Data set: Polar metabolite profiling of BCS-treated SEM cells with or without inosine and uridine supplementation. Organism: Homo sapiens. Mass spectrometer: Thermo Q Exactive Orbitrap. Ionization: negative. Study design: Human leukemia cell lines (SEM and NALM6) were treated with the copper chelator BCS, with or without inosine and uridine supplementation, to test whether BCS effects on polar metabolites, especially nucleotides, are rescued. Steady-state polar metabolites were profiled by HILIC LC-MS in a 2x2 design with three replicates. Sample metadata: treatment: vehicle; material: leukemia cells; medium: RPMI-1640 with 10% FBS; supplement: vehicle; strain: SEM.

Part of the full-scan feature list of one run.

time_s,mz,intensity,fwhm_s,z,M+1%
291,229.016,2.6e6,31,-,-
291,124.988,2.6e6,13,-,-
291,199.991,2.3e6,8,-,-
291,258.029,2.3e6,10,-,-
291,395.021,2.2e6,6,-,-
292,261.973,2.9e6,17,-,-
293,379.006,1.9e6,6,-,-
294,130.089,3.3e6,16,-,-
294,625.950,3.2e6,6,-,-
294,245.971,2.1e6,6,-,-
295,594.978,3.3e6,70,-,-
296,422.996,1.8e6,14,-,-
301,151.982,4.0e6,24,-,-
301,181.992,2.3e6,57,-,-
303,395.169,2.4e6,10,-,-
304,106.997,2.0e6,9,-,-
314,110.992,1.7e7,7,-,-
314,87.885,9.4e6,10,-,-
314,258.095,2.2e6,15,-,-
317,87.996,2.8e6,69,-,-
318,258.090,2.0e6,29,-,-
319,110.992,1.6e7,24,-,-
322,306.967,1.8e6,23,-,-
323,87.885,9.4e6,12,-,-
323,87.883,3.3e6,20,-,-
323,257.868,1.8e6,9,-,-
326,89.024,6.0e6,73,-,-
328,151.982,2.9e6,43,-,-
329,394.752,2.4e6,15,-,-
329,257.963,2.0e6,20,-,-
329,395.014,1.7e6,13,-,-
330,122.992,1.3e7,15,-,-
330,153.994,4.6e6,30,-,-
332,87.885,8.8e6,9,-,-
332,129.021,8.1e6,8,-,-
332,138.021,6.6e6,34,-,-
332,177.041,2.4e6,21,-,-
333,395.170,2.9e6,30,-,-
333,813.924,1.7e6,51,-,-
338,129.021,1.4e7,6,-,-
338,112.989,4.6e6,7,-,-
338,416.947,1.9e6,76,-,-
338,275.013,1.9e6,61,1,24
339,99.009,5.3e6,9,-,-
341,233.031,6.7e6,32,-,-
341,111.010,5.3e6,28,-,-
343,129.021,1.7e7,13,1,6
343,85.029,2.6e6,23,-,-
344,102.020,1.9e6,28,-,-
346,143.000,8.0e6,28,-,-
346,99.009,6.4e6,20,-,-
346,112.989,5.8e6,12,-,-
347,394.757,2.6e6,19,-,-
347,145.015,2.3e6,31,-,-
348,122.992,8.5e6,10,-,-
348,87.885,8.4e6,13,-,-
348,409.043,6.5e6,9,1,8
348,394.986,6.2e6,18,-,-
348,139.991,4.6e6,16,1,9
348,289.037,2.2e6,6,-,-
348,625.950,1.9e6,6,-,-
348,408.046,1.8e6,15,-,-
352,87.885,6.5e6,13,-,-
359,362.992,2.2e6,58,-,-
362,114.057,3.5e6,20,1,7
367,87.885,5.4e6,12,-,-
367,812.922,3.8e6,79,-,-
369,128.037,7.8e6,10,1,5
371,275.041,9.5e6,7,1,9
371,364.991,7.3e6,8,1,16
371,394.986,4.0e6,8,-,-
371,275.021,4.0e6,8,1,12
371,323.062,3.8e6,13,1,16
371,395.171,1.9e6,20,-,-
371,101.025,1.8e6,17,-,-
373,173.010,1.3e7,9,1,6
373,75.009,8.0e6,7,-,-
373,153.994,1.9e6,23,-,-
374,122.992,5.3e6,8,-,-
375,99.009,3.1e6,8,-,-
375,115.005,1.8e6,10,-,-
376,138.021,3.5e6,13,-,-
376,105.020,2.6e6,5,-,-
377,586.992,9.8e6,21,1,21
377,461.074,3.0e6,27,1,18
377,303.036,2.0e6,25,-,-
377,423.058,2.0e6,31,1,23
378,391.033,2.6e7,17,1,13
378,390.036,5.9e6,17,-,-
378,192.024,2.7e6,20,-,-
379,261.061,3.4e7,25,1,12
379,190.095,2.1e6,15,-,-
381,383.047,9.7e6,16,1,13
381,180.068,2.3e6,16,1,11
382,191.021,4.0e7,22,-,-
382,129.021,2.7e7,35,-,-
383,171.031,7.2e6,25,1,9
384,105.020,1.7e7,13,1,3
385,305.032,1.1e7,14,1,10
385,219.032,3.5e6,12,1,9
385,304.036,2.9e6,15,-,-
385,85.029,2.4e6,43,-,-
386,206.031,5.9e6,22,-,-
386,181.993,2.0e6,38,1,12
390,323.062,4.6e6,27,-,-
390,406.043,4.3e6,23,1,14
392,130.016,3.3e6,8,-,-
393,105.020,5.3e6,8,-,-
399,135.031,5.6e6,8,-,-
401,130.016,4.3e6,9,-,-
403,111.010,2.3e6,13,-,-
408,94.981,2.4e6,5,-,-
412,195.052,8.8e6,19,1,7
413,245.043,4.5e6,14,1,8
413,367.069,3.8e6,12,1,12
413,339.074,3.5e6,12,1,12
414,103.004,2.6e7,5,-,-
417,309.063,6.7e6,15,1,11
418,337.058,7.3e6,19,1,12
418,94.981,2.6e6,12,-,-
418,336.061,1.9e6,16,-,-
418,308.066,1.9e6,12,-,-
419,279.053,4.9e7,17,1,9
419,165.041,2.4e7,16,1,5
419,278.056,1.2e7,16,-,-
420,75.009,2.1e6,6,-,-
421,135.031,2.1e8,15,1,4
421,369.013,1.9e6,16,-,-
421,320.998,1.8e6,16,1,9
422,163.026,2.1e8,17,1,6
422,307.048,8.3e7,20,1,9
422,103.004,5.8e7,13,1,3
422,306.051,2.2e7,19,-,-
422,327.057,6.1e6,14,1,12
422,341.018,2.2e6,14,1,15
422,349.039,2.1e6,14,-,-
423,355.052,3.2e6,24,-,-
426,335.043,8.3e7,23,1,10
426,334.046,2.0e7,23,-,-
430,174.042,2.3e6,30,1,8
433,190.037,5.4e6,61,1,7
437,309.046,6.7e6,19,1,11
437,365.992,4.9e6,22,1,16
437,136.034,2.6e6,10,-,-
437,99.009,1.8e6,7,-,-
442,94.981,2.9e6,20,-,-
442,381.048,2.6e6,31,1,14
442,144.008,2.2e6,13,-,-
443,99.009,2.2e6,6,-,-
444,351.037,2.5e6,21,1,13
448,99.009,2.5e6,5,-,-
450,249.025,2.8e6,53,-,-
451,363.037,7.8e6,35,1,12
451,87.009,5.3e6,20,-,-
451,345.027,2.5e6,21,1,15
451,71.014,2.3e6,9,-,-
452,362.041,2.0e6,32,-,-
454,135.031,1.7e7,10,-,-
454,197.809,2.7e6,5,-,-
454,195.811,2.1e6,5,-,-
455,143.000,5.6e6,10,-,-
455,144.968,1.9e6,7,-,-
456,291.035,1.2e7,13,1,11
456,145.009,4.2e6,14,-,-
456,71.014,3.0e6,5,-,-
456,145.006,1.7e6,17,-,-
458,96.970,4.9e6,30,-,-
458,331.072,4.1e6,59,-,-
458,391.032,3.5e6,29,1,15
459,145.015,6.9e8,20,1,6
459,147.031,7.3e6,80,-,-
459,180.992,7.1e6,17,1,6
459,337.041,4.5e6,20,1,17
460,214.997,3.4e6,17,1,9
460,71.014,3.2e6,10,-,-
462,231.051,3.2e6,13,1,12
462,161.010,2.8e6,32,-,-
463,365.053,9.6e6,16,-,-
463,195.052,6.7e6,11,1,8
463,323.062,3.6e6,24,-,-
463,215.033,1.9e6,26,-,-
463,319.048,1.7e6,46,-,-
464,115.005,2.3e7,22,-,-
464,143.000,1.3e7,3,1,6
464,99.009,6.4e6,13,1,4
464,208.986,6.3e6,16,1,8
464,309.063,3.9e6,17,1,13
464,111.010,2.7e6,26,-,-
465,165.041,1.6e8,10,1,5
465,173.010,1.1e7,21,1,7
465,364.057,2.4e6,16,-,-
465,175.032,2.2e6,16,-,-
465,226.013,1.9e6,23,-,-
466,226.997,4.4e7,14,1,7
466,339.074,1.4e7,13,1,14
466,143.000,1.3e7,11,1,6
466,338.077,4.1e6,11,-,-
466,192.024,2.4e6,25,-,-
466,383.046,2.3e6,14,-,-
466,278.998,2.0e6,11,-,-
466,357.067,1.9e6,10,1,22
467,210.983,2.1e6,18,-,-
468,337.058,5.8e6,20,1,12
470,349.058,4.8e6,23,1,13
470,98.967,1.9e6,29,-,-
472,335.042,1.1e7,7,1,12
472,265.056,3.9e6,17,1,10
472,334.046,2.6e6,7,-,-
472,197.809,1.8e6,8,-,-
474,168.013,2.5e6,13,-,-
479,435.078,2.9e6,14,1,24
482,145.063,1.6e7,8,1,6
482,245.030,5.0e6,14,-,-
482,128.037,1.8e6,23,-,-
483,375.037,1.2e7,9,1,13
483,393.048,3.0e6,8,-,-
483,347.042,2.8e6,13,1,11
485,394.965,2.3e8,5,1,16
485,257.981,2.5e7,5,-,-
485,306.985,2.2e7,5,-,-
485,570.997,9.5e6,5,-,-
485,152.990,4.6e6,5,-,-
485,169.993,2.7e6,57,-,-
486,111.010,2.6e6,6,-,-
487,175.084,3.8e6,9,-,-
487,119.036,3.0e6,14,-,-
488,359.042,4.3e7,44,1,16
489,124.009,2.5e7,14,-,-
489,300.039,1.3e7,13,1,8
489,175.044,3.5e6,6,-,-
491,175.032,1.1e8,6,-,-
491,175.030,1.1e8,7,-,-
491,175.034,3.8e7,6,-,-
491,175.037,2.1e7,7,-,-
491,213.982,4.5e6,52,-,-
493,71.014,5.7e6,16,-,-
493,86.000,3.1e6,9,-,-
493,176.020,2.2e6,9,-,-
494,175.020,1.5e8,5,1,2
494,175.017,3.7e7,24,1,8
494,175.016,2.6e7,17,1,11
494,351.043,4.2e6,7,-,-
494,101.025,3.9e6,52,-,-
494,253.002,2.0e6,22,-,-
495,257.981,7.9e6,5,-,-
495,116.008,5.9e6,29,-,-
495,353.061,5.0e6,29,-,-
495,143.000,4.9e6,37,-,-
496,87.009,3.0e7,32,-,-
496,174.963,1.7e7,15,-,-
496,175.089,1.1e7,6,-,-
496,112.989,5.1e6,39,-,-
497,351.057,1.4e8,30,-,-
497,175.045,4.2e6,15,-,-
498,373.039,1.2e7,34,-,-
498,175.049,4.8e6,17,-,-
498,174.993,2.1e6,26,-,-
500,115.005,1.1e8,31,-,-
500,83.014,2.0e6,21,-,-
501,175.026,4.7e9,31,1,7
501,113.026,7.2e6,32,-,-
501,86.001,3.2e6,22,-,-
501,375.002,2.8e6,15,-,-
501,211.002,2.7e6,32,-,-
501,199.983,2.1e6,42,-,-
502,174.018,1.0e7,33,-,-
503,358.046,1.1e7,41,-,-
503,175.013,8.0e6,24,-,-
504,352.060,2.0e7,30,-,-
505,175.091,2.8e6,6,-,-
505,175.006,2.7e6,15,-,-
506,174.964,1.4e7,11,-,-
506,99.009,4.9e6,41,-,-
508,155.000,3.2e6,46,-,-
509,174.999,2.4e6,10,-,-
511,534.122,2.0e7,14,1,18
511,127.005,1.3e7,38,-,-
511,358.091,1.8e6,13,-,-
512,128.037,7.7e6,16,1,8
513,146.047,4.7e7,9,1,6
513,197.987,4.4e7,48,1,8
513,96.970,2.1e6,28,-,-
517,229.977,3.7e6,17,1,12
518,175.020,3.3e7,6,-,-
518,406.008,7.7e6,11,1,16
518,182.010,4.8e6,25,-,-
518,323.062,2.1e6,36,-,-
518,138.021,2.0e6,25,-,-
519,277.056,6.4e6,39,-,-
519,408.059,2.9e6,13,-,-
519,321.046,2.4e6,13,-,-
519,305.051,1.9e6,34,-,-
520,174.042,6.0e6,14,-,-
520,182.059,1.9e6,29,-,-
525,153.998,2.4e7,10,-,-
525,304.061,1.7e7,14,1,11
525,307.065,3.5e6,14,1,9
526,503.054,3.9e7,15,1,20
526,506.058,8.9e6,14,1,16
526,132.032,1.9e6,18,-,-
530,171.008,3.3e6,13,-,-
530,347.039,2.9e6,14,1,12
532,374.041,5.2e6,32,-,-
532,112.989,2.2e6,36,-,-
534,435.078,8.2e6,16,1,19
534,75.009,6.8e6,8,1,4
535,376.041,2.5e6,28,1,26
536,99.009,2.8e6,7,-,-
539,375.037,1.8e7,29,-,-
539,127.005,4.5e6,12,-,-
542,393.048,9.9e6,21,1,14
542,257.981,7.2e6,5,1,12
542,145.015,3.9e6,9,-,-
542,570.997,2.6e6,5,1,22
542,392.051,2.6e6,16,-,-
543,367.052,2.1e7,49,1,15
544,94.981,3.3e6,38,-,-
545,426.022,2.4e6,23,-,-
547,606.074,9.5e6,15,1,19
547,339.057,7.0e6,15,1,12
547,99.009,4.1e6,8,-,-
548,117.021,3.1e6,6,-,-
549,145.015,3.9e6,6,-,-
549,85.029,3.1e6,12,-,-
550,385.062,1.4e7,35,1,14
551,87.009,2.0e7,7,-,-
551,117.021,3.3e6,24,-,-
556,85.029,5.5e6,7,1,6
556,426.954,2.7e6,27,-,-
557,83.014,2.7e6,8,-,-
557,71.014,2.1e6,9,-,-
557,89.024,1.9e6,13,-,-
558,427.053,3.8e7,21,1,14
558,426.057,9.5e6,21,-,-
559,409.043,4.9e7,23,1,13
559,408.047,1.2e7,23,-,-
559,165.041,1.1e7,24,1,6
559,390.036,5.2e6,24,-,-
559,341.072,4.2e6,31,1,12
560,209.031,4.3e7,22,1,8
560,391.032,2.1e7,24,1,14
560,85.029,6.4e6,10,1,5
562,191.021,1.2e8,24,1,7
562,147.031,1.0e8,24,1,6
562,129.021,8.0e7,25,1,6
562,87.009,3.2e7,15,-,-
562,401.057,1.9e7,17,1,14
562,419.068,1.5e7,17,1,14
562,111.010,1.4e7,27,1,7
562,99.009,9.7e6,23,1,4
562,89.024,1.7e6,15,-,-
563,383.047,1.2e7,18,1,16
563,135.031,6.6e6,55,-,-
563,71.014,2.2e6,8,-,-
564,101.025,7.9e6,14,1,5
564,94.981,3.4e6,21,-,-
564,83.014,3.2e6,9,-,-
566,105.020,3.2e6,7,-,-
567,127.005,3.1e6,5,-,-
568,75.009,1.2e7,14,-,-
568,135.031,7.3e6,6,-,-
568,145.015,6.3e6,31,1,6
570,207.015,2.1e7,17,1,7
570,163.026,2.1e7,17,1,6
570,425.038,1.5e7,21,-,-
570,277.943,1.0e7,18,1,7
570,406.031,3.6e6,21,-,-
573,407.027,1.4e7,20,1,14
573,99.009,5.1e6,10,-,-
573,424.041,4.0e6,20,-,-
573,127.005,2.8e6,9,-,-
573,426.041,2.1e6,21,-,-
577,94.981,3.5e6,14,-,-
579,135.031,8.5e6,10,-,-
580,127.005,2.7e6,6,-,-
585,94.981,3.5e6,5,-,-
587,127.005,2.3e6,5,-,-
588,94.981,3.8e6,8,-,-
588,177.005,1.9e6,14,1,8
589,133.016,3.6e7,13,1,4
589,105.020,9.1e6,16,1,3
589,377.017,5.0e6,14,1,14
589,115.005,4.5e6,16,1,4
589,111.010,4.2e6,12,-,-
589,351.037,3.7e6,12,1,11
589,333.027,3.6e6,10,1,12
589,319.011,3.1e6,9,1,10
591,395.027,5.4e6,13,1,13
591,349.022,4.8e6,14,1,11
591,361.022,2.4e6,13,1,15
591,363.001,1.9e6,10,1,12
592,179.057,1.8e7,15,1,7
594,145.015,1.9e6,43,-,-
595,94.981,3.7e6,29,-,-
598,393.012,8.9e6,15,1,13
598,170.995,2.2e6,10,1,7
598,392.015,2.2e6,16,-,-
598,99.009,2.2e6,22,-,-
603,135.025,2.0e6,6,-,-
606,437.018,3.7e6,20,1,11
